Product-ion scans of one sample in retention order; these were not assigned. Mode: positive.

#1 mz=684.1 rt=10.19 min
strong (>30%): 428.9 665.3
medium (5-30%): 297.3 311.3 341.0 355.1 358.6 383.3 411.3 430.0 537.5 664.4 666.4 667.4

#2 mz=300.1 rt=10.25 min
strong (>30%): 198.9 271.1 281.1 282.2 283.1
medium (5-30%): 95.0 187.1 211.0 225.0 243.0 254.8 256.0 257.0 263.1

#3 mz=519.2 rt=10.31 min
strong (>30%): 281.0 298.7 501.3 502.7
medium (5-30%): 450.9 461.3 473.0 474.0 475.3 482.8 483.4 490.3 500.1 500.6

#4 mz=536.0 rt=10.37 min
strong (>30%): 503.0 518.6 519.2
medium (5-30%): 281.1 298.7 475.3 488.9 491.1 499.1 516.9 517.4
weak (<5%): 467.0 490.1 492.2

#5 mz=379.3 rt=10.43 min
strong (>30%): 360.2 361.2 362.1
medium (5-30%): 205.9 243.0 264.0 311.0 319.1 320.1 321.1 333.0 334.1 335.2 336.2

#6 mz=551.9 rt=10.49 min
strong (>30%): 298.3
medium (5-30%): 296.4 299.3 482.9 504.8 505.9 507.0 514.8 532.4 533.3 534.4 535.3
weak (<5%): 295.2 516.1

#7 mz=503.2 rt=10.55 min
strong (>30%): 281.0 298.6 414.9 485.2
medium (5-30%): 221.0 341.0 358.7 434.9 457.0 458.1 459.2 467.1 484.2 486.2

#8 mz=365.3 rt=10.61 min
strong (>30%): 185.0 203.0 305.0 346.2 347.1 348.2
medium (5-30%): 247.0 262.2 296.9 307.2 319.1 320.1 321.1 322.1

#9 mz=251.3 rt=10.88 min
strong (>30%): 232.0 233.0
medium (5-30%): 152.9 157.0 174.8 222.9 234.0 240.8
weak (<5%): 134.9 207.0 208.0 215.1 223.9 241.9

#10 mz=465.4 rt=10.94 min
strong (>30%): 301.1 394.0 446.4 447.2 448.2
medium (5-30%): 346.2 349.1 397.0 405.2 419.1 420.2 421.3 424.1 429.1

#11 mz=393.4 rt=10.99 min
strong (>30%): 374.1 375.1
medium (5-30%): 133.9 148.9 280.0 281.2 290.2 322.3 323.2 325.0 335.3 347.0 349.1 376.2

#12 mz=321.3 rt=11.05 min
strong (>30%): 303.1
medium (5-30%): 140.0 151.0 252.9 261.1 275.1 276.1 277.0 278.2 285.0 293.1 302.2 304.1
weak (<5%): 149.0

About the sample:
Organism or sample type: Penicillium allii
Instrument: LTQ FT
Sample: method: flow-probe liquid microjunction sampling, LTQ FT, MS1; material: microbial culture
Study: 40 Microbial Strains Worldwide Real-Time Metabolomics Using Flow-Probe Raw Thermo Files
